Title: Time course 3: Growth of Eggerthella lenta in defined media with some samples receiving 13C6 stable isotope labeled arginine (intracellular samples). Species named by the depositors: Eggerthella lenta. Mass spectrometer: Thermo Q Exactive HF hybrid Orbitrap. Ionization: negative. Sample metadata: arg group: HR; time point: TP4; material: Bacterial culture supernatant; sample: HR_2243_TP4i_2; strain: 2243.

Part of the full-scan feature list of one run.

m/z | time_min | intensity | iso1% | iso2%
237.8713 | 8.17 | 1.4e4 | - | -
231.9428 | 8.18 | 6.1e4 | - | -
100.9372 | 8.18 | 2.7e4 | - | -
148.0332 | 8.18 | 2.4e4 | - | -
137.0357 | 8.18 | 2.3e4 | - | -
118.9328 | 8.18 | 2.1e4 | - | -
155.9759 | 8.19 | 1.9e5 | - | -
181.0927 | 8.19 | 1.3e5 | - | -
176.0097 | 8.19 | 1.3e5 | - | -
173.9864 | 8.19 | 1.2e5 | - | -
240.0208 | 8.19 | 1.2e5 | - | -
409.0794 | 8.19 | 1.2e5 | - | -
72.0092 | 8.19 | 1.1e5 | - | -
68.9958 | 8.19 | 8.7e4 | - | -
238.0100 | 8.19 | 8.6e4 | - | -
178.1101 | 8.19 | 4.7e4 | - | -
325.9978 | 8.19 | 4.7e4 | - | -
478.0749 | 8.19 | 4.6e4 | - | -
322.0133 | 8.19 | 4.6e4 | - | -
291.9364 | 8.19 | 3.8e4 | - | -
341.0302 | 8.19 | 3.4e4 | - | -
288.9368 | 8.19 | 3.3e4 | - | -
288.0256 | 8.19 | 3.1e4 | - | -
115.0401 | 8.19 | 3.0e4 | - | -
156.9760 | 8.19 | 3.0e4 | - | -
230.9406 | 8.19 | 2.8e4 | - | -
243.9239 | 8.19 | 2.8e4 | - | -
231.9494 | 8.19 | 2.8e4 | - | -
137.0834 | 8.19 | 2.7e4 | - | -
332.0320 | 8.19 | 2.5e4 | - | -
329.0034 | 8.19 | 2.4e4 | - | -
174.9865 | 8.19 | 2.3e4 | - | -
144.0456 | 8.19 | 2.3e4 | - | -
198.9792 | 8.19 | 2.2e4 | - | -
188.0564 | 8.19 | 2.1e4 | - | -
407.0221 | 8.19 | 2.1e4 | - | -
113.0083 | 8.19 | 2.0e4 | - | -
117.0425 | 8.19 | 2.0e4 | - | -
156.9836 | 8.19 | 1.9e4 | - | -
256.0861 | 8.19 | 1.8e4 | - | -
499.0488 | 8.19 | 1.8e4 | - | -
165.0192 | 8.19 | 1.7e4 | - | -
287.9358 | 8.19 | 1.7e4 | - | -
84.0091 | 8.19 | 1.6e4 | - | -
290.9373 | 8.19 | 1.6e4 | - | -
212.1329 | 8.19 | 1.6e4 | - | -
327.0789 | 8.20 | 1.7e5 | 11 | -
304.9847 | 8.20 | 1.4e5 | 10 | -
254.0260 | 8.20 | 1.3e5 | - | -
378.0375 | 8.20 | 1.1e5 | - | -
119.0479 | 8.20 | 8.8e4 | - | -
291.0293 | 8.20 | 8.2e4 | - | -
327.0054 | 8.20 | 7.2e4 | - | -
339.0345 | 8.20 | 7.2e4 | - | -
410.0867 | 8.20 | 6.2e4 | - | -
304.0530 | 8.20 | 3.4e4 | - | -
362.8759 | 8.20 | 3.3e4 | - | -
202.0126 | 8.20 | 2.6e4 | - | -
64.7453 | 8.20 | 1.7e4 | - | -
98.9540 | 8.20 | 1.6e4 | - | -
422.0125 | 8.20 | 1.5e4 | - | -
212.9895 | 8.20 | 1.4e4 | - | -
165.0751 | 8.20 | 1.4e4 | - | -
222.0443 | 8.20 | 1.4e4 | - | -
129.9364 | 8.21 | 1.6e5 | - | -
186.9340 | 8.21 | 1.4e5 | - | -
138.9706 | 8.21 | 1.0e5 | - | -
157.9313 | 8.21 | 7.9e4 | - | -
405.0218 | 8.21 | 7.8e4 | - | -
203.9367 | 8.21 | 6.6e4 | - | -
395.0664 | 8.21 | 6.1e4 | - | -
147.0299 | 8.21 | 6.0e4 | - | -
256.9849 | 8.21 | 6.0e4 | - | -
142.9439 | 8.21 | 5.0e4 | - | -
262.9736 | 8.21 | 4.9e4 | - | -
106.0227 | 8.21 | 4.7e4 | - | -
275.0654 | 8.21 | 4.6e4 | - | -
431.0613 | 8.21 | 4.3e4 | - | -
216.0280 | 8.21 | 4.3e4 | - | -
359.0165 | 8.21 | 4.2e4 | - | -
305.9975 | 8.21 | 3.9e4 | - | -
180.0893 | 8.21 | 3.9e4 | - | -
190.8886 | 8.21 | 3.3e4 | - | -
272.9949 | 8.21 | 3.0e4 | - | -
292.0166 | 8.21 | 3.0e4 | - | -
293.1763 | 8.21 | 2.9e4 | - | -
394.9929 | 8.21 | 2.9e4 | - | -
480.0753 | 8.21 | 2.8e4 | - | -
178.0179 | 8.21 | 2.7e4 | - | -
325.9564 | 8.21 | 2.5e4 | - | -
293.9384 | 8.21 | 2.5e4 | - | -
468.1196 | 8.21 | 2.3e4 | - | -
285.9377 | 8.21 | 2.3e4 | - | -
158.9391 | 8.21 | 2.1e4 | - | -
293.0293 | 8.21 | 2.0e4 | - | -
214.0389 | 8.21 | 1.9e4 | - | -
85.9466 | 8.21 | 1.9e4 | - | -
546.0621 | 8.21 | 1.9e4 | - | -
64.7462 | 8.21 | 1.7e4 | - | -
215.9495 | 8.21 | 1.6e4 | - | -
